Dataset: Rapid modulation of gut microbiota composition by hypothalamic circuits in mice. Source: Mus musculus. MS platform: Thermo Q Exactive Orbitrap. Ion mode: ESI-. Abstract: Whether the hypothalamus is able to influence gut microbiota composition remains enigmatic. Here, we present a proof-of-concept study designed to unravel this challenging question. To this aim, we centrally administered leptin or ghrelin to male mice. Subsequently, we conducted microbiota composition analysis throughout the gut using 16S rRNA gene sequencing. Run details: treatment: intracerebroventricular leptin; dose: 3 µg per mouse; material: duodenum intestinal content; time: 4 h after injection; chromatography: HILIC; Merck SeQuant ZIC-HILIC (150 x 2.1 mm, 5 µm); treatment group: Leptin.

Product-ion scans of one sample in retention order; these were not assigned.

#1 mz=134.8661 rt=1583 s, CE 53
92.0263 [100]
134.8667 [84]
65.0145 [50]
66.0100 [18]
89.0250 [13]
91.9907 [13]
100.9705 [7]

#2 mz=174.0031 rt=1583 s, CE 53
61.9884 [100]
91.9890 [15]
135.3296 [12]
113.7531 [12]
68.8831 [12]
52.2820 [10]
55.2923 [9]

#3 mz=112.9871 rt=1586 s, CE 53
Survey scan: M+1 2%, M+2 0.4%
68.9959 [100]
112.9872 [4]
91.9897 [1]

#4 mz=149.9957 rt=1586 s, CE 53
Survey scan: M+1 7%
91.9923 [100]
149.9956 [74]
111.5382 [51]
61.7809 [50]
117.2509 [48]
119.4178 [46]
83.8637 [44]
122.3603 [43]
87.3837 [41]
117.6947 [41]
63.4637 [40]
64.3966 [40]
52.8217 [39]
104.3646 [39]
51.8540 [34]
51.9545 [34]

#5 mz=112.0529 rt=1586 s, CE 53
112.0532 [100]
103.5217 [12]
81.7614 [11]
58.0302 [9]
73.7233 [9]
79.0348 [9]

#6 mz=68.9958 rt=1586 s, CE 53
60.8836 [100]

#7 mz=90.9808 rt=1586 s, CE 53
89.4267 [100]
63.2247 [99]
64.5968 [98]
71.4601 [94]
50.3750 [88]

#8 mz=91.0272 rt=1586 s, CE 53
74.9826 [100]
50.6729 [100]
64.7694 [86]
79.8611 [83]
58.6315 [82]
51.4592 [80]

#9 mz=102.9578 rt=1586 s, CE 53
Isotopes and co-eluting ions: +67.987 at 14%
61.9886 [100]
60.8374 [89]
65.9671 [88]
87.5646 [83]
96.1644 [81]
56.3194 [72]

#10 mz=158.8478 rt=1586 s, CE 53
158.8480 [100]
91.9926 [33]
61.9883 [30]
99.0108 [28]
80.9223 [26]

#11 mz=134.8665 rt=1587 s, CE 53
134.8666 [100]
92.0263 [96]
65.0147 [39]
89.0252 [19]
117.8340 [9]
103.0542 [9]

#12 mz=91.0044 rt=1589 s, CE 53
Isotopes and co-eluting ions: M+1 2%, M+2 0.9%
61.8336 [100]
54.6789 [86]

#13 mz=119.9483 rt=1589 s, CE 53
61.9883 [100]
91.9924 [2]
88.9448 [2]
58.6064 [2]
55.4268 [1]

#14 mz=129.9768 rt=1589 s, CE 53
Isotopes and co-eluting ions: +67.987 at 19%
61.9884 [100]
91.9893 [3]
104.1427 [2]
54.0211 [2]

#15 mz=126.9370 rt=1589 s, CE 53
82.9465 [100]
99.9913 [10]
91.9891 [8]

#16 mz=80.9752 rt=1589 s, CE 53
52.9396 [100]
50.5278 [97]
55.2728 [95]

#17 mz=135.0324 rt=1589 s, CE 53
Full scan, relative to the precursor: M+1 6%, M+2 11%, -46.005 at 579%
92.0261 [100]
135.0327 [69]
65.0146 [33]
89.0253 [18]
66.0097 [15]
91.9917 [12]
54.9828 [9]

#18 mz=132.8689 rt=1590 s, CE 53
132.8692 [100]
68.9958 [83]
91.9929 [16]
71.0141 [14]
112.9865 [13]
115.0050 [13]
80.0868 [12]

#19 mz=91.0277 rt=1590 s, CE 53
88.1484 [100]
72.9935 [83]
87.6026 [82]

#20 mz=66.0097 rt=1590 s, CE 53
66.0098 [100]
52.2656 [3]
54.5518 [3]
52.4165 [3]

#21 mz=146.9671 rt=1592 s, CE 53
61.9883 [100]

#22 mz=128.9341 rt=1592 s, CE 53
84.9440 [100]
88.8604 [21]
122.5648 [18]
123.6961 [17]
97.3362 [16]
70.3262 [16]
58.3261 [15]
55.6446 [13]

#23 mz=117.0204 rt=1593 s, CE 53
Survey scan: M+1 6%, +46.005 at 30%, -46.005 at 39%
73.0297 [100]
99.9272 [72]
117.0210 [43]
65.8895 [18]
50.0804 [13]

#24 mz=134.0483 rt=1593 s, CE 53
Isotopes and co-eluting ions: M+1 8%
134.0488 [100]
107.0377 [48]
91.9892 [31]
92.0268 [24]

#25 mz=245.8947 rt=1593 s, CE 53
61.9884 [100]
91.9906 [2]
99.4570 [1]
193.5830 [1]

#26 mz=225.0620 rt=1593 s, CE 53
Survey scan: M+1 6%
104.9293 [100]
61.9884 [89]
87.9261 [64]
70.9343 [27]

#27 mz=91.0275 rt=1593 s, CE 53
89.1532 [100]
89.4587 [75]

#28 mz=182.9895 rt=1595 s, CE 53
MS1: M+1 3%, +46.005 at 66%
68.9958 [100]
112.9871 [29]

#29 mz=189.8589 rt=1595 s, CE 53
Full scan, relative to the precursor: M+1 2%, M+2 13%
61.9884 [100]
143.8665 [63]
161.8771 [45]
189.8592 [7]

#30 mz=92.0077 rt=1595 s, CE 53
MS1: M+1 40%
50.1030 [100]
63.1471 [98]
58.2552 [96]
